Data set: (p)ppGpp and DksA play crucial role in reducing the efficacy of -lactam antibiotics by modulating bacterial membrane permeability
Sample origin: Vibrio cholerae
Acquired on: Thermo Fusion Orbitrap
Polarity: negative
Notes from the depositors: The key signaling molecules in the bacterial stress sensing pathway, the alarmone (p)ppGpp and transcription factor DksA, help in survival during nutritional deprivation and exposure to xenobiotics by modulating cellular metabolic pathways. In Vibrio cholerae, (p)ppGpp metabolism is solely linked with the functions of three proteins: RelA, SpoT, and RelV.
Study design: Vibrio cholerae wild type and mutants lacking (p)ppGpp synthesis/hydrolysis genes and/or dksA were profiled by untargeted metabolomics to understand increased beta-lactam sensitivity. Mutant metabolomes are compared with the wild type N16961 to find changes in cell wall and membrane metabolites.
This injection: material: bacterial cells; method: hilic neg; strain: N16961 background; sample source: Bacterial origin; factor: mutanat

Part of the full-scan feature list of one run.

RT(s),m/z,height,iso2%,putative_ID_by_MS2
54,337.1846,1.4e5,-,
54,441.2527,9.3e4,-,
54,266.1480,8.3e4,-,
54,425.2580,7.3e4,-,
54,323.1693,7.3e4,-,
54,409.1457,6.7e4,-,
54,689.4769,5.9e4,-,
56,275.1688,3.6e5,-,C14H27O3S-
58,745.5024,7.1e6,18,PG 34:2; C40H75O10P [M-H]-
58,773.5339,3.4e5,11,PG 36:2; C42H79O10P [M-H]-
58,759.5182,1.3e5,-,PG 35:2; C41H77O10P [M-H]-
58,733.5031,7.5e4,-,
58,743.4875,5.9e4,-,
60,719.4867,1.5e7,10,PG 32:1; C38H73O10P [M-H]-
60,717.4716,4.8e6,-,PG 32:2; C38H71O10P [M-H]-
60,693.4713,1.9e6,8,
60,691.4557,1.1e6,-,PG 30:1; C36H69O10P [M-H]-
60,665.4402,1.4e5,-,PG 28:0; C34H67O10P [M-H]-
60,689.4402,8.8e4,-,
62,351.2905,1.7e6,-,C22H39O3-
62,323.2592,1.6e6,-,C20H35O3-
62,443.2473,9.7e5,-,
62,588.4382,3.1e5,-,
62,485.0687,3.1e5,-,
62,528.4169,2.3e5,-,
62,337.2749,2.2e5,-,
62,311.2956,1.8e5,-,
62,279.2695,1.7e5,-,
62,585.3289,1.5e5,-,
62,239.1289,1.4e5,-,
62,616.4697,1.3e5,-,
62,307.3007,1.3e5,-,
62,309.2436,1.3e5,-,
62,735.4822,1.2e5,-,
62,574.4225,1.1e5,-,
62,309.2800,8.0e4,-,
63,255.2330,4.0e7,1,C16H31O2-
63,253.2175,1.7e7,-,
63,283.2643,1.6e7,2,
63,281.2487,7.0e6,-,
63,112.9854,2.8e6,-,
63,630.4853,1.6e6,8,
63,126.9048,1.1e6,-,
63,390.2399,7.1e5,-,
63,241.2174,7.1e5,-,C15H29O2-
63,613.5416,6.3e5,-,
63,297.2436,5.9e5,-,
63,269.2487,5.9e5,-,C17H33O2-
63,279.2331,5.1e5,-,
63,329.0470,4.7e5,-,
63,251.2019,4.5e5,-,
63,658.5168,4.1e5,-,
63,353.2100,3.2e5,-,
63,68.9955,2.8e5,-,
63,267.2331,2.5e5,-,
63,313.0785,2.2e5,-,
63,295.2279,2.0e5,-,
63,233.1547,2.0e5,-,
63,205.1598,1.4e5,-,
63,295.2643,1.3e5,-,
63,389.0683,1.1e5,-,
63,301.2385,1.0e5,-,
63,381.2414,9.8e4,-,
63,445.3533,9.5e4,-,
63,239.2019,9.4e4,-,
63,387.2672,7.6e4,-,
65,227.2017,5.5e7,1,
65,374.2450,3.5e7,2,C21H32N3O3-
65,434.2661,3.4e7,3,
65,389.2910,2.2e7,2,
65,417.3223,1.2e7,3,C23H45O6-
65,420.2505,6.8e6,3,
65,602.4539,3.2e6,7,
65,410.2217,2.6e6,33,
65,375.2751,2.5e6,-,
65,365.2465,2.2e6,32,
65,417.2510,2.1e6,-,
65,269.2123,1.9e6,-,
65,403.3065,1.7e6,3,
65,393.2777,1.6e6,31,
65,585.5101,1.5e6,-,C35H69O6-
65,239.0597,8.1e5,11,C8H15O6S-
65,372.2757,7.3e5,-,
65,325.1788,6.4e5,-,
65,137.0243,5.9e5,-,
65,271.2280,5.8e5,-,
65,628.4697,5.6e5,-,
65,301.1662,5.5e5,-,
65,400.3069,4.8e5,-,
65,361.1874,4.8e5,-,
65,299.2593,4.6e5,-,
65,225.1862,3.8e5,-,
65,785.4740,3.7e5,29,
65,749.4972,3.6e5,-,
65,213.1861,2.4e5,-,
65,559.2914,2.2e5,-,
65,642.4096,2.1e5,-,
65,347.1717,2.0e5,-,
65,311.1632,1.5e5,-,
65,351.1945,1.4e5,-,
65,273.2074,1.2e5,-,
65,240.0593,1.2e5,-,
65,670.4408,1.2e5,-,
65,267.1967,1.2e5,-,
65,247.0441,1.2e5,-,
65,297.0473,1.0e5,-,
65,136.8915,9.4e4,-,
65,543.2962,8.7e4,-,
65,309.2050,8.7e4,-,
65,211.1341,8.5e4,-,
65,277.1662,8.4e4,-,
65,408.2062,7.9e4,-,
65,339.1944,7.4e4,-,
65,645.4505,6.7e4,-,
65,643.4342,6.6e4,-,
67,473.2181,1.2e7,4,
67,459.2025,1.7e6,-,
67,199.1704,8.8e5,-,
67,449.1737,7.7e5,27,
67,456.2029,5.3e5,-,
67,361.2599,4.4e5,-,C19H37O6-
67,293.1759,4.3e5,-,
67,241.1810,3.5e5,-,
67,197.1547,3.3e5,-,
67,223.0285,3.0e5,-,
67,515.2651,2.2e5,-,
67,575.2863,1.9e5,-,
67,243.1967,1.7e5,-,
67,179.0713,1.2e5,-,
67,152.0352,1.1e5,-,
67,82.9539,8.2e4,-,
67,529.2443,7.9e4,-,
67,185.1547,6.8e4,-,
67,565.2210,5.8e4,-,
69,171.1390,2.7e5,-,
69,215.1653,2.4e5,-,
69,139.1127,1.1e5,-,
69,270.2076,7.1e4,-,
70,183.1026,5.5e5,-,C10H15O3-
70,437.2406,4.9e5,-,
70,165.0408,4.9e5,-,
70,151.0399,3.7e5,-,
70,157.1233,3.5e5,-,
70,511.3042,1.6e5,-,
70,225.0621,1.4e5,-,
70,213.1497,1.2e5,-,
70,110.9578,1.1e5,-,
70,489.2130,9.9e4,-,
72,483.2730,2.1e6,-,LPG 16:0; C22H45O9P [M-H]-
72,509.2886,1.0e6,-,
72,481.2574,9.1e5,-,LPG 16:1; C22H43O9P [M-H]-
72,129.0556,8.5e5,-,C6H9O3-
72,253.1447,2.8e5,-,
72,788.5091,2.0e5,-,
72,163.0763,1.5e5,-,
72,786.4932,1.5e5,-,
72,144.0453,1.4e5,-,
72,814.5246,1.1e5,-,
72,197.8079,9.7e4,-,
72,195.8108,9.0e4,-,
72,144.1109,7.6e4,-,
72,673.4631,7.0e4,-,
72,209.1547,6.6e4,-,
72,505.2081,6.5e4,-,
72,445.1870,5.9e4,-,
74,843.5145,4.3e5,-,
74,187.1339,9.4e4,-,
74,870.5340,8.5e4,-,
74,772.5139,8.4e4,-,
74,817.4993,6.7e4,-,
76,742.5396,1.8e5,8,
76,285.1263,1.2e5,-,
76,129.0919,6.5e4,-,
77,688.4922,6.3e6,7,
77,686.4771,4.2e6,-,
77,714.5082,3.4e6,11,PE 34:2; C39H74NO8P [M-H]-
77,193.0506,7.1e5,-,
77,115.0399,5.8e5,-,
77,658.4458,2.2e5,-,PE 30:2; C35H66NO8P [M-H]-
77,171.1026,1.6e5,-,
77,728.5238,1.0e5,-,
77,145.0869,8.9e4,-,
77,149.0607,6.5e4,-,
79,662.4771,1.8e6,8,PE 30:0; C35H70NO8P [M-H]-
79,450.2629,1.3e6,-,LPE 16:1; C21H42NO7P [M-H]-
79,660.4614,1.2e6,-,
79,452.2784,1.0e6,-,
79,478.2941,8.5e5,-,LPE 18:1; C23H46NO7P [M-H]-
79,422.3278,6.7e5,-,
79,121.0293,4.3e5,-,
79,127.0399,2.6e5,-,
79,229.0289,1.8e5,-,C8H9N2O4S-
79,348.2757,1.7e5,-,
79,211.0105,1.7e5,-,
79,131.0712,1.5e5,-,C6H11O3-
79,634.4460,1.3e5,-,PE 28:0; C33H66NO8P [M-H]-
79,165.0556,1.2e5,-,
79,242.1763,9.7e4,-,
79,297.1345,9.5e4,-,
79,632.4301,9.5e4,-,
79,704.4880,9.1e4,-,
79,702.4718,8.0e4,-,
79,145.0505,6.0e4,-,
79,157.0869,5.8e4,-,
79,730.5032,5.8e4,-,
81,83.0500,5.7e4,-,
83,398.2662,4.7e5,-,C20H36N3O5-
83,384.2506,4.3e5,-,C19H34N3O5-
83,600.3901,2.3e5,28,
83,497.3347,1.2e5,-,
83,511.3503,1.2e5,-,
84,487.3059,4.8e5,31,
84,149.0276,4.1e5,5,C5H9O3S-
84,285.1821,3.8e5,-,C14H25N2O4-
84,271.1665,3.8e5,-,
84,117.0555,1.2e5,-,
84,217.0031,9.9e4,-,
84,426.2612,7.4e4,-,
84,225.1609,5.9e4,-,
86,156.9907,1.1e6,8,
86,374.2218,1.0e6,31,
86,261.1377,3.7e5,35,
86,141.0168,2.9e5,-,
86,87.0086,2.1e5,-,
86,127.0011,7.7e4,-,
88,142.9751,3.0e5,8,
88,137.0243,7.8e4,-,
88,401.2408,6.9e4,-,
90,147.0661,6.3e5,-,C6H11O4-
90,128.9594,6.7e4,-,
92,125.0355,6.6e4,-,
92,118.9306,5.8e4,-,
93,255.8222,9.7e4,-,
93,257.8193,8.2e4,-,
95,116.9284,1.5e5,-,
95,197.8079,1.3e5,-,
95,258.7643,1.2e5,-,
95,332.6970,1.1e5,-,
95,195.8108,9.4e4,-,
95,334.6943,8.7e4,-,
95,256.7672,8.6e4,-,
95,164.8360,7.6e4,-,
95,330.6999,6.7e4,-,
95,199.8050,6.6e4,-,
95,260.7615,6.2e4,-,
97,134.8945,6.1e5,-,
97,160.8419,2.4e5,-,
97,162.8390,2.3e5,-,
97,136.8915,1.9e5,-,
97,220.9710,1.0e5,-,
97,162.8422,9.6e4,-,
97,182.8345,9.1e4,-,
97,184.8315,8.9e4,-,
97,164.8394,8.9e4,-,
97,293.0548,7.2e4,31,
97,135.8946,7.0e4,-,
99,309.0842,1.9e5,-,C12H13N4O6-
102,110.8988,6.3e5,-,
106,111.0198,7.4e5,-,
106,690.5093,1.2e5,10,PE 32:0; C37H74NO8P [M-H]-
108,298.0701,1.7e5,-,
111,165.0192,3.2e5,-,C8H5O4-
116,137.0355,7.0e4,-,C6H5N2O2-
122,478.2942,1.1e5,-,LPE 18:1; C23H46NO7P [M-H]-
125,452.2785,1.8e5,-,LPE 16:0; C21H44NO7P [M-H]-
127,450.2629,1.4e5,-,LPE 16:1; C21H42NO7P [M-H]-
129,838.0065,1.7e5,-,
131,838.6722,8.4e4,-,
132,694.6674,7.9e4,78,
132,498.3252,5.7e4,-,
134,70.9459,4.9e5,-,
134,140.9757,4.7e5,-,
134,142.9728,4.7e5,-,
134,72.9429,4.0e5,-,
134,87.9724,2.2e5,-,
134,195.9761,2.2e5,-,
134,125.9462,1.7e5,-,
134,193.9791,1.7e5,-,
134,123.9491,1.6e5,-,
134,144.9698,1.5e5,-,
134,80.9747,1.5e5,-,
134,89.9695,1.5e5,-,
134,197.9732,1.2e5,-,
134,836.0095,1.2e5,-,
134,94.9903,1.1e5,-,
134,836.6752,8.9e4,-,
134,462.9897,8.7e4,73,
134,329.4830,8.6e4,-,
134,695.3329,8.5e4,-,
134,840.0036,8.4e4,21,
134,74.9400,7.4e4,-,
134,694.0017,7.1e4,101,
134,82.9717,7.0e4,-,
134,409.9863,6.7e4,52,
134,693.3361,6.6e4,-,
134,328.4844,6.6e4,-,
134,330.4815,6.6e4,-,
134,838.5061,6.5e4,-,
134,303.9798,5.8e4,-,
134,498.9908,5.8e4,-,
134,127.9432,5.7e4,-,
134,836.5090,5.6e4,-,
136,837.5074,7.2e4,-,
136,301.9828,6.9e4,-,
136,499.6566,6.1e4,-,
140,117.0192,3.4e5,-,C4H5O4-
140,75.0086,1.1e5,-,
140,116.0351,9.9e4,-,C4H6NO3-
140,410.2219,8.2e4,-,
140,129.0556,7.6e4,-,
140,112.9854,6.8e4,-,
140,128.0352,6.7e4,-,
140,102.0195,6.2e4,-,
140,449.1739,6.1e4,-,
140,131.0348,5.7e4,-,
141,108.9018,9.3e5,-,
141,101.0242,7.8e5,-,C4H5O3-
141,339.2001,1.6e5,-,
141,325.1845,1.5e5,-,C18H29O3S-
141,719.4875,1.4e5,9,PG 32:1; C38H73O10P [M-H]-
141,112.8959,1.1e5,-,
141,311.1688,8.9e4,-,
141,745.5031,7.0e4,-,
141,115.0399,6.4e4,-,
141,265.1481,6.3e4,-,
143,257.0435,1.3e6,32,
143,360.0718,5.3e5,31,C12H15ClN5O6-
143,134.8945,5.1e5,-,
143,324.0951,4.6e5,-,C12H14N5O6-
143,160.8419,2.5e5,-,
143,162.8390,2.3e5,-,
143,115.0035,2.3e5,-,
143,92.9278,1.9e5,-,
143,136.8915,1.6e5,-,
143,162.8422,1.2e5,-,
143,94.9249,1.2e5,-,
143,164.8394,1.0e5,-,
143,184.8315,9.6e4,-,
143,182.8345,9.5e4,-,
143,164.8361,7.4e4,-,
143,220.9711,7.4e4,-,
143,135.8946,6.0e4,-,
145,122.0246,5.4e6,-,
145,135.0311,1.4e6,-,C5H3N4O-
145,133.0505,4.4e5,4,
145,134.0471,3.1e5,-,
145,171.0078,1.6e5,34,C5H4ClN4O-
145,110.9756,1.2e5,-,
145,258.7643,1.2e5,-,
145,332.6970,1.1e5,-,
145,334.6942,8.2e4,-,
145,330.6998,5.9e4,-,
145,260.7615,5.9e4,-,
147,279.0391,5.3e5,32,
147,116.9284,1.3e5,-,
147,282.8965,8.1e4,-,
147,195.9573,7.8e4,-,
147,320.8704,6.5e4,-,
148,145.0505,3.3e6,1,C6H9O4-
148,127.0399,1.6e5,-,
148,101.0606,9.3e4,-,C5H9O2-
150,155.0097,1.9e6,1,C5H3N2O4-
150,111.0198,1.2e6,3,
150,256.7672,7.8e4,-,
150,399.0796,6.3e4,-,
152,197.8079,8.4e4,-,
152,195.8108,6.6e4,-,
154,89.0242,6.8e6,1,
154,162.9569,1.7e5,-,
154,217.0120,1.3e5,-,
154,189.0339,7.6e4,-,
154,187.0014,6.9e4,-,
154,243.9682,6.4e4,-,
155,227.1038,1.0e5,-,
155,329.1105,7.8e4,-,
155,103.0399,6.8e4,-,
157,325.0792,7.5e4,-,
159,243.0624,9.2e4,-,
161,719.4875,9.7e4,-,PG 32:1; C38H73O10P [M-H]-
161,255.8222,6.7e4,-,
163,302.0663,3.6e5,32,
163,257.8193,6.5e4,-,
164,128.9594,7.3e4,-,
164,151.0260,7.2e4,-,
168,274.0935,2.1e6,1,C11H16NO7-
168,310.0701,3.1e5,33,C11H17ClNO7-
168,337.0891,1.5e5,-,
168,326.1108,8.3e4,-,
170,202.0722,9.9e4,-,
170,118.9306,6.1e4,-,
171,450.3591,2.5e5,-,C27H48NO4-
171,436.3435,9.2e4,-,
173,218.1035,2.0e6,-,
173,300.1818,6.6e5,-,C15H26NO5-
173,160.0614,3.8e5,-,C6H11NO4 [M-H]-
173,254.0802,2.7e5,31,C9H17NO5 [M+Cl]-
175,103.0399,1.8e5,-,
175,75.0086,1.7e5,-,
175,188.0928,1.3e5,-,C8H14NO4-
175,131.0348,1.1e5,-,
